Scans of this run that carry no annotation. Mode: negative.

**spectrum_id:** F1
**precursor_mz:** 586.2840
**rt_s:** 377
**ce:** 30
m/z;I(rel)
244.164;100
568.308;35
437.243;30
556.337;21
586.286;7

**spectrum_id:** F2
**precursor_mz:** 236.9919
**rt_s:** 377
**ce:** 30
m/z;I(rel)
225.259;100
227.056;67
114.971;60
59.015;43
226.068;33
225.023;17

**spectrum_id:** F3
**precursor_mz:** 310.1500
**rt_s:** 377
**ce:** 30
m/z;I(rel)
236.117;100
59.015;45
147.034;28
72.992;25

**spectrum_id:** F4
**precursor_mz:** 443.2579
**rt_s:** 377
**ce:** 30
m/z;I(rel)
426.226;100
157.103;76
89.023;46
59.014;37

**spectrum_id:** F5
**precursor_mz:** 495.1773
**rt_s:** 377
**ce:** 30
m/z;I(rel)
126.055;100
109.083;81
153.068;14

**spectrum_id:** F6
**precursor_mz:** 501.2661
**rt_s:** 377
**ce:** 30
m/z;I(rel)
471.268;100
457.262;70
471.250;29
471.227;17
484.186;6

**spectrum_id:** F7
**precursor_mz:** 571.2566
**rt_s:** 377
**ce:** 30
m/z;I(rel)
357.187;100

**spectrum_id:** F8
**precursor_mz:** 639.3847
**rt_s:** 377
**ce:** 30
m/z;I(rel)
639.373;100

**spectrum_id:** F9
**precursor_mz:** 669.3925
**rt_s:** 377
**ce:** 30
m/z;I(rel)
669.391;100
669.438;21
669.366;11

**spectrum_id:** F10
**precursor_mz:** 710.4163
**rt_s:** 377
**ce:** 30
m/z;I(rel)
710.420;100
710.366;20
710.463;4

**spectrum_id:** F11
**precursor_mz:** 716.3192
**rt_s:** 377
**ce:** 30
m/z;I(rel)
698.257;100
698.318;40
628.265;38

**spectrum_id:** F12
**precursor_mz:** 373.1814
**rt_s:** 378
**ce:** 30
m/z;I(rel)
201.138;100
287.143;80
61.991;37
59.016;18

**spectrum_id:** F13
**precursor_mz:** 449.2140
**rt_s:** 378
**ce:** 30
m/z;I(rel)
284.131;100
449.211;75
128.038;64
249.127;28
164.071;27
198.128;25
164.080;23
127.049;20
173.105;16

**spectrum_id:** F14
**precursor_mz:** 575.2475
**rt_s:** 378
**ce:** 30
m/z;I(rel)
575.255;100
557.236;28
384.188;14
573.438;9
315.172;8
199.070;3

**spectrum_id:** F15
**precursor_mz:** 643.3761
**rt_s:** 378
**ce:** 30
m/z;I(rel)
599.341;100
599.306;40
613.368;20
599.366;20

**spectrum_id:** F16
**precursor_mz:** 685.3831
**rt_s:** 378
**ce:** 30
m/z;I(rel)
685.390;100
667.378;12

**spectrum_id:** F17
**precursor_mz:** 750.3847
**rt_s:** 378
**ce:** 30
m/z;I(rel)
750.380;100
732.249;90
685.390;87

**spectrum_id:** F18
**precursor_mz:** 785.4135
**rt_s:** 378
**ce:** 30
m/z;I(rel)
785.418;100
741.376;74
741.424;13

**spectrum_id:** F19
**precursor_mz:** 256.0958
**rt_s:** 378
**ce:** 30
m/z;I(rel)
78.959;100

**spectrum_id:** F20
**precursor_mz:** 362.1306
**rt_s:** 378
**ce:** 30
m/z;I(rel)
302.113;100
154.062;26
144.079;20
201.095;12
130.062;7

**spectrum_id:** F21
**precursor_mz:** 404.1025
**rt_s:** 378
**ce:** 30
m/z;I(rel)
61.989;100

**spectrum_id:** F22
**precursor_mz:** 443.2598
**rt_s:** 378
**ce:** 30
m/z;I(rel)
443.258;100
426.227;38
310.233;18
145.099;17
413.254;17
409.207;13
328.229;7
130.066;7
61.991;5

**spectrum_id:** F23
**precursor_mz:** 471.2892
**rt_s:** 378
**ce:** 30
m/z;I(rel)
471.293;100
145.099;81

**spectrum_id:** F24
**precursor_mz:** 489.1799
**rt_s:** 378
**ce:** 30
m/z;I(rel)
145.061;100
147.048;62
146.040;55
147.064;35
146.068;21
127.054;19
59.013;4

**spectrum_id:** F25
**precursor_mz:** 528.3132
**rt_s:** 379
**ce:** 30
m/z;I(rel)
528.317;100
443.277;6
253.170;4
484.221;2
386.228;2
271.182;2
145.060;1

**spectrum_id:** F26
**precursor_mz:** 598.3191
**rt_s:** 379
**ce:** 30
m/z;I(rel)
598.323;100
568.301;24

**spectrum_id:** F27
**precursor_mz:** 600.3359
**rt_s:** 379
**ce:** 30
m/z;I(rel)
600.339;100
556.308;57
258.145;6
258.186;5
186.088;3

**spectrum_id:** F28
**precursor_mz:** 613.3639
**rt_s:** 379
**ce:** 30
m/z;I(rel)
613.363;100
467.267;3

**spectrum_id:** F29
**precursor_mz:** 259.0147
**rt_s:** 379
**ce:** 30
m/z;I(rel)
114.979;100
59.014;43

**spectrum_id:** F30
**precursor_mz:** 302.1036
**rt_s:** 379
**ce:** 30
m/z;I(rel)
61.991;100
109.039;80
144.071;61
144.081;61
113.039;27

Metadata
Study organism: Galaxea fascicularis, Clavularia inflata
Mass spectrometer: ABI Sciex 6600 TripleTOF
Run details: method: HILIC, negative mode; material: whole coral holobiont; treatment: control (27 °C); time: 72 h; chromatography: HILIC; ACQUITY UPLC BEH Amide (100 x 2.1mm,1.7um)
Study: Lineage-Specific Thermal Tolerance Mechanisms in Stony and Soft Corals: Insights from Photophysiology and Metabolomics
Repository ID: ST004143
